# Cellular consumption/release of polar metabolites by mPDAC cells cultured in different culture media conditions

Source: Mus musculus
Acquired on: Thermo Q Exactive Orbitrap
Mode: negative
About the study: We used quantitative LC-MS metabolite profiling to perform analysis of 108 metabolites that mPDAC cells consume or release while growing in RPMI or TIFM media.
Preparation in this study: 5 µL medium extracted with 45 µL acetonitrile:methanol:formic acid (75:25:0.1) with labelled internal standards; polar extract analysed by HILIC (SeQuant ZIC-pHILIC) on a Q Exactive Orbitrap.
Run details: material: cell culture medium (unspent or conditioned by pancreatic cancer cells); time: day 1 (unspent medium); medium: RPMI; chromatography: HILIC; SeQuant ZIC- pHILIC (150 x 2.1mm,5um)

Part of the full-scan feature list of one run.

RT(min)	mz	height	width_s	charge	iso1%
0.40	104.000	7.9e5	21	-	-
0.40	100.986	4.7e5	23	-	-
0.42	96.970	4.1e5	18	-	-
0.44	94.981	4.1e6	17	-	-
0.56	94.981	4.2e6	15	-	-
0.70	104.000	8.3e5	10	-	-
0.78	116.929	9.4e5	5	-	-
0.96	94.981	4.2e6	24	-	-
0.96	104.000	9.0e5	13	-	-
0.98	116.929	9.3e5	24	-	-
1.09	100.986	4.5e5	16	-	-
1.19	96.970	3.9e5	50	-	-
1.29	104.000	9.5e5	21	-	-
1.51	100.986	4.4e5	11	-	-
1.57	96.970	3.7e5	5	-	-
1.67	104.000	1.1e6	28	-	-
1.69	96.970	3.7e5	7	-	-
1.71	116.929	1.1e6	19	-	-
1.75	94.981	4.5e6	19	-	-
1.81	876.673	4.5e5	23	-	-
1.83	886.713	9.0e5	20	-	-
1.83	489.281	5.2e5	12	1	34
1.83	798.641	4.6e5	22	-	-
1.83	883.694	4.4e5	16	-	-
1.85	473.286	1.2e6	13	1	33
1.85	888.728	4.2e5	20	-	-
1.85	881.678	2.5e5	15	-	-
1.85	159.554	2.2e5	10	-	-
1.87	884.698	1.3e6	17	1	28
1.87	697.299	1.2e6	12	1	50
1.87	777.639	1.0e6	17	1	23
1.87	535.286	4.0e5	12	-	-
1.87	856.676	3.1e5	15	1	60
1.87	457.229	2.4e5	16	-	-
1.89	311.298	7.0e5	16	-	-
1.89	400.310	5.9e5	15	-	-
1.89	779.655	5.9e5	14	-	-
1.89	655.427	5.8e5	12	1	51
1.89	858.690	5.7e5	17	-	-
1.89	273.129	5.5e5	15	-	-
1.89	384.315	5.1e5	17	1	31
1.89	753.648	4.9e5	17	-	-
1.89	741.613	3.1e5	8	1	57
1.89	321.213	2.9e5	19	-	-
1.89	395.247	2.7e5	8	-	-
1.91	882.682	7.2e5	20	-	-
1.91	269.250	6.1e5	16	-	-
1.91	337.208	2.9e5	15	-	-
1.91	781.670	2.8e5	20	-	-
1.91	553.892	2.6e5	5	-	-
1.91	353.218	2.5e5	15	-	-
1.93	339.203	1.5e6	16	-	-
1.93	723.603	1.4e6	13	1	42
1.93	421.230	5.8e5	13	-	-
1.93	420.300	5.1e5	22	-	-
1.93	159.549	4.3e5	13	-	-
1.93	668.811	2.3e5	9	-	-
1.95	283.266	8.0e7	17	1	19
1.95	357.304	6.7e6	16	1	21
1.95	695.572	2.9e6	14	1	42
1.95	293.181	2.0e6	15	1	21
1.95	713.582	8.9e5	13	1	41
1.95	375.315	8.8e5	16	1	28
1.95	687.586	7.5e5	13	1	41
1.95	395.278	6.5e5	22	1	35
1.95	683.501	5.3e5	14	1	42
1.95	394.284	5.1e5	21	-	-
1.95	159.551	4.0e5	19	-	-
1.95	783.685	3.6e5	23	-	-
1.95	776.635	3.4e5	19	-	-
1.95	860.706	3.2e5	19	-	-
1.95	660.556	3.1e5	12	-	-
1.95	655.467	3.0e5	14	-	-
1.95	722.606	3.0e5	14	-	-
1.95	752.643	2.3e5	13	-	-
1.97	255.235	1.6e8	19	1	17
1.97	325.187	1.3e7	15	1	19
1.97	329.272	1.1e7	19	1	21
1.97	265.150	1.0e7	14	1	14
1.97	311.171	4.7e6	15	1	23
1.97	373.262	3.3e6	16	1	24
1.97	401.294	2.3e6	14	1	23
1.97	667.539	2.0e6	15	1	41
1.97	309.176	1.0e6	12	-	-
1.97	685.552	8.7e5	16	1	39
1.97	694.576	8.0e5	10	-	-
1.97	96.970	5.9e5	54	-	-
1.97	279.166	5.2e5	14	-	-
1.97	231.168	4.8e5	15	-	-
1.97	353.203	4.4e5	15	-	-
1.97	299.311	3.7e5	16	-	-
1.97	321.177	3.5e5	12	-	-
1.97	715.616	2.9e5	12	1	53
1.97	669.483	2.5e5	8	-	-
1.97	70.818	2.4e5	17	-	-
1.97	662.391	2.4e5	7	-	-
1.99	297.155	2.4e6	13	1	22
1.99	347.283	1.7e6	20	1	30
1.99	295.280	7.2e5	13	-	-
1.99	436.249	6.3e5	15	-	-
1.99	387.188	5.9e5	14	1	29
1.99	666.542	5.5e5	14	-	-
1.99	340.206	4.0e5	15	-	-
1.99	638.206	3.1e5	12	-	-
1.99	684.554	2.7e5	13	-	-
1.99	279.235	2.2e5	13	-	-
2.01	374.248	1.8e6	15	1	25
2.01	255.224	1.2e6	14	1	17
2.01	297.295	8.5e5	14	-	-
2.01	659.553	5.7e5	13	-	-
2.01	283.253	5.1e5	17	-	-
2.01	371.283	3.5e5	13	-	-
2.01	303.235	2.2e5	17	-	-
2.03	227.203	3.4e6	17	1	19
2.03	393.281	2.2e6	22	-	-
2.03	372.278	9.0e5	16	1	30
2.03	281.251	6.3e5	17	-	-
2.03	283.139	4.1e5	12	-	-
2.03	199.172	3.3e5	14	-	-
2.03	297.246	2.8e5	16	-	-
2.03	464.052	2.3e5	9	-	-
2.05	365.249	1.4e6	20	1	27
2.05	356.283	9.9e5	15	-	-
2.05	269.124	6.8e5	12	-	-
2.05	241.219	4.1e5	16	-	-
2.05	255.108	2.4e5	9	-	-
2.06	248.082	4.3e5	16	-	-
2.06	413.200	3.9e5	16	-	-
2.06	205.161	3.0e5	16	-	-
2.06	401.311	2.2e5	17	-	-
2.08	429.198	3.3e5	29	-	-
2.10	313.183	6.5e5	13	-	-
2.10	299.204	3.7e5	15	-	-
2.10	212.981	2.2e5	8	-	-
2.12	353.052	5.7e5	13	1	29
2.20	315.199	3.9e5	16	1	21
2.20	498.293	2.9e5	14	-	-
2.24	94.981	3.9e6	24	-	-
2.24	157.125	4.6e5	9	-	-
2.26	249.034	2.8e5	11	-	-
2.26	230.999	2.4e5	11	-	-
2.30	84.010	5.8e5	9	-	-
2.32	143.109	2.5e5	13	-	-
2.34	148.954	2.4e5	8	-	-
2.36	329.178	2.8e5	15	1	24
2.38	242.178	2.9e5	9	1	16
2.40	391.288	1.3e6	13	1	27
2.42	164.979	2.3e5	11	-	-
2.44	187.009	2.0e6	9	1	8
2.48	116.929	8.3e5	36	-	-
2.50	104.000	1.0e6	27	-	-
2.50	175.099	5.5e5	7	1	10
2.50	297.137	3.8e5	7	1	16
2.51	237.126	8.7e5	53	-	-
2.51	188.953	3.8e5	7	1	9
2.51	207.014	3.0e5	8	1	11
2.53	182.047	2.7e5	10	1	7
2.61	116.929	1.3e6	17	-	-
2.63	84.010	1.2e6	52	1	3
2.67	94.981	4.1e6	7	-	-
2.67	100.986	4.9e5	18	-	-
2.69	172.959	9.6e5	40	-	-
2.69	96.970	3.7e5	5	-	-
2.71	94.981	4.0e6	6	-	-
2.73	179.013	1.2e6	14	1	5
2.75	149.002	7.9e6	16	1	4
2.75	172.993	4.3e5	13	1	7
2.75	242.009	4.2e5	14	1	5
2.81	116.929	1.3e6	17	-	-
2.83	96.970	3.5e5	12	-	-
2.87	371.062	5.8e5	17	1	21
2.99	94.981	4.1e6	42	1	0
2.99	272.885	5.8e5	46	-	-
2.99	96.970	3.6e5	23	-	-
3.01	104.000	1.3e6	30	-	-
3.04	75.009	7.4e5	4	-	-
3.08	100.986	5.0e5	22	-	-
3.18	75.009	1.1e7	8	-	-
3.20	116.929	9.2e5	15	-	-
3.26	75.009	1.7e7	7	1	2
3.28	104.000	1.5e6	29	-	-
3.32	75.009	1.7e7	9	1	2
3.42	116.929	7.8e5	6	-	-
3.42	108.997	2.4e5	22	-	-
3.50	75.009	1.4e7	13	1	2
3.52	371.062	2.0e6	7	1	21
3.52	237.126	7.2e5	14	1	13
3.52	135.972	4.3e5	36	-	-
3.52	139.065	3.9e5	7	-	-
3.54	127.062	1.1e6	6	-	-
3.54	121.042	9.7e5	6	1	6
3.56	178.052	2.8e5	8	-	-
3.58	121.030	5.7e5	8	1	8
3.60	194.057	2.2e5	8	-	-
3.64	105.937	5.0e5	8	-	-
3.66	123.903	6.1e5	18	-	-
3.66	194.870	2.9e5	13	-	-
3.66	196.868	2.7e5	11	-	-
3.68	143.917	3.0e5	22	-	-
3.74	353.052	4.7e6	16	1	20
3.74	527.018	3.8e5	16	1	30
3.76	116.929	8.7e5	12	-	-
3.84	75.009	5.2e6	9	-	-
3.84	94.981	4.1e6	11	-	-
3.86	84.010	8.6e5	22	-	-
3.86	96.970	3.4e5	40	-	-
3.96	183.068	1.3e6	13	1	9
4.00	75.009	3.7e6	20	-	-
4.04	116.929	9.1e5	11	-	-
4.10	168.068	9.4e5	13	1	7
4.10	267.093	2.2e5	13	1	14
4.12	84.010	8.9e5	11	-	-
4.12	116.929	8.6e5	8	-	-
4.14	137.037	1.6e6	7	1	5
4.18	94.981	4.4e6	30	-	-
4.32	116.929	9.1e5	10	-	-
4.40	100.986	4.7e5	6	-	-
4.46	116.929	8.4e5	17	-	-
4.51	104.000	1.4e6	67	-	-
4.63	242.015	2.7e5	15	1	12
4.67	96.970	3.2e5	12	-	-
4.75	84.010	9.1e5	41	-	-
4.75	75.009	3.6e5	17	-	-
4.79	116.929	8.4e5	17	-	-
4.79	96.970	3.3e5	36	-	-
4.81	94.981	4.7e6	30	1	0
4.87	100.986	4.6e5	16	-	-
4.89	94.981	4.8e6	6	1	0
4.97	84.010	9.3e5	11	-	-
5.01	110.977	7.6e5	13	-	-
5.09	115.071	4.2e5	6	-	-
5.11	116.929	8.2e5	10	-	-
5.15	218.105	6.0e5	18	1	10
5.19	115.071	5.0e5	7	1	6
5.19	100.986	4.5e5	12	-	-
5.21	94.981	5.1e6	5	-	-
5.23	104.000	1.5e6	48	-	-
5.23	116.929	7.4e5	8	-	-
5.23	227.135	2.8e5	18	-	-
5.23	326.127	2.2e5	18	1	21
5.31	82.955	5.0e5	4	-	-
5.37	82.955	5.2e5	8	-	-
5.37	256.921	4.1e5	13	-	-
5.43	164.073	5.6e6	17	1	9
5.43	338.040	4.8e5	20	1	12
5.57	94.981	5.1e6	10	-	-
5.57	84.010	9.8e5	8	-	-
5.63	94.051	6.2e5	5	-	-
5.71	94.981	5.5e6	5	-	-
5.71	148.072	1.5e6	8	-	-
5.73	94.051	1.9e6	6	-	-
5.73	116.929	8.8e5	25	-	-
5.75	292.142	8.0e5	25	1	13
5.75	322.039	3.2e5	16	-	-
5.75	117.037	2.4e5	16	-	-
5.77	91.041	1.9e6	11	1	3
5.77	172.959	1.4e6	41	-	-
5.77	120.047	2.8e5	13	-	-
5.81	107.054	1.3e6	16	-	-
5.83	94.981	5.8e6	16	-	-
5.83	194.907	3.0e6	152	-	-
5.83	116.929	9.6e5	8	-	-
5.83	272.885	7.5e5	147	-	-
5.83	195.907	4.5e5	149	1	9
5.83	170.998	2.2e5	145	-	-
5.85	343.075	3.5e5	29	1	20
5.93	140.049	5.7e5	17	-	-
5.97	130.088	5.3e6	5	-	-
5.97	84.010	1.2e6	7	-	-
5.99	104.000	1.5e6	14	-	-
6.05	92.035	1.8e7	5	-	-
6.07	131.092	1.2e6	6	-	-
6.07	304.055	4.4e5	12	1	10
6.11	104.000	1.2e6	19	-	-
6.13	130.088	2.7e7	8	1	6
6.15	193.063	4.1e6	13	-	-
6.15	192.067	9.4e5	13	-	-
6.17	89.025	7.9e5	10	1	6
6.19	92.035	4.4e7	9	1	0
6.19	91.032	6.1e5	14	-	-
6.21	89.025	8.3e5	11	1	5
6.25	92.035	4.2e7	11	1	0
6.25	123.990	4.4e5	7	-	-
6.27	94.981	6.0e6	21	-	-
6.27	146.967	2.0e6	6	-	-
6.29	92.038	3.9e5	15	-	-
6.29	92.039	2.8e5	8	-	-
6.37	235.955	2.6e6	32	-	-
6.37	146.967	2.3e6	14	-	-
6.37	91.032	4.1e5	12	-	-
6.39	123.990	7.2e5	17	1	2
6.39	236.955	2.7e5	33	-	-
6.41	313.933	4.1e5	31	-	-
6.43	84.010	1.4e6	10	-	-
6.51	130.088	1.8e7	6	-	-
6.53	94.981	6.4e6	24	1	0
6.57	104.000	1.0e6	13	-	-
6.59	130.088	2.5e7	5	1	6
6.59	84.010	1.5e6	15	-	-
6.59	95.981	2.6e5	190	-	-
6.68	104.000	1.3e6	7	-	-
6.70	271.063	8.0e5	15	1	13
6.72	84.010	1.5e6	8	-	-
6.74	128.036	4.8e6	6	-	-
6.76	94.981	6.6e6	29	-	-
6.80	84.010	1.6e6	20	-	-
6.86	104.000	1.4e6	21	-	-
6.88	148.045	5.0e6	18	1	5
6.88	322.011	4.0e5	17	1	11
6.94	203.084	1.0e6	17	1	10
7.00	133.053	1.4e7	12	-	-
7.14	128.036	3.1e7	14	1	5
7.14	307.020	1.5e6	31	-	-
7.16	133.053	2.4e7	10	1	0
7.16	132.050	7.5e5	20	-	-
7.20	128.036	3.2e7	8	1	5
7.20	262.096	4.6e5	17	1	7
7.20	278.126	3.0e5	14	-	-
7.22	91.004	4.9e6	11	-	-
7.22	257.080	2.9e5	16	1	13
7.26	302.003	2.1e6	31	1	8
7.26	84.010	1.7e6	19	-	-
7.32	140.987	8.4e5	30	-	-
7.36	91.004	8.3e6	14	1	2
7.40	218.965	4.2e5	14	-	-
7.42	239.061	4.1e5	8	1	10
7.46	137.037	3.0e5	10	1	8
7.48	116.929	6.1e5	51	-	-
7.48	197.105	2.7e5	20	-	-
7.50	272.885	5.1e5	78	-	-
7.50	124.992	2.5e5	10	-	-
7.52	194.907	2.2e6	79	-	-
7.52	84.010	2.1e6	16	-	-
7.52	195.907	3.3e5	79	-	-
7.62	94.981	7.6e6	6	-	-
7.64	128.036	1.2e6	13	-	-
7.64	171.068	2.3e5	13	1	9
7.66	235.955	7.0e5	37	-	-
7.68	121.089	2.4e5	12	-	-
7.70	116.072	8.6e6	12	1	5
7.72	290.039	3.4e5	17	-	-
7.74	94.981	7.9e6	11	-	-
7.74	276.111	9.2e5	14	1	14
7.76	450.077	3.7e5	13	1	19
7.82	104.000	1.6e6	49	-	-
7.86	95.981	3.3e5	26	-	-
7.86	76.971	2.3e5	30	-	-
7.88	172.959	4.2e6	35	-	-
7.88	232.926	5.8e5	34	-	-
7.88	100.986	4.4e5	68	-	-
7.88	173.959	4.1e5	33	1	14
7.88	154.949	2.8e5	35	-	-
7.88	310.904	2.6e5	32	-	-
7.90	174.956	2.6e5	33	-	-
7.96	187.099	5.8e5	13	1	10
7.98	181.102	5.5e5	11	-	-
8.02	156.079	2.7e7	5	-	-
8.02	119.074	2.7e6	11	-	-
8.02	84.010	2.4e6	14	-	-
8.04	114.057	6.9e6	13	1	5
8.06	104.000	1.8e6	20	-	-
8.06	271.143	4.4e5	9	-	-
8.12	399.129	2.6e5	20	-	-
8.14	202.085	4.4e5	14	-	-
8.16	156.079	1.3e8	8	1	0
8.16	321.151	6.6e7	14	1	1
8.16	320.156	1.5e7	14	-	-
8.16	192.056	2.9e6	19	-	-
8.16	260.053	1.7e6	21	-	-
8.16	319.152	9.9e5	14	-	-
8.16	178.061	5.8e5	20	-	-
8.16	199.085	5.2e5	14	-	-
8.16	478.238	5.0e5	11	-	-
8.16	105.039	3.4e5	15	-	-
8.16	216.046	3.2e5	25	-	-
8.16	425.126	3.2e5	16	-	-
8.16	179.058	2.6e5	11	-	-
8.18	313.166	1.3e6	16	-	-
8.18	194.053	9.7e5	19	-	-
8.18	486.223	9.5e5	13	-	-
8.18	92.035	4.6e5	19	-	-
8.18	259.057	4.5e5	20	-	-
8.18	485.228	4.4e5	13	-	-
8.18	138.068	3.1e5	12	-	-
8.20	155.076	3.7e6	15	-	-
8.20	219.075	1.5e6	19	-	-
8.20	256.005	6.0e5	19	-	-
8.20	181.079	2.4e5	19	-	-
8.22	180.068	4.0e6	15	1	10
8.22	337.154	1.2e6	14	1	15
8.22	342.122	4.3e5	15	-	-
8.22	156.061	2.2e5	11	-	-
8.25	94.981	1.1e7	11	-	-
8.25	95.981	5.0e5	52	-	-
8.25	236.006	2.7e5	26	-	-
8.25	238.004	2.4e5	26	-	-
8.25	156.059	2.3e5	11	-	-
8.27	84.010	2.3e6	9	-	-
8.27	270.092	3.3e5	13	-	-
8.27	156.097	2.6e5	12	-	-
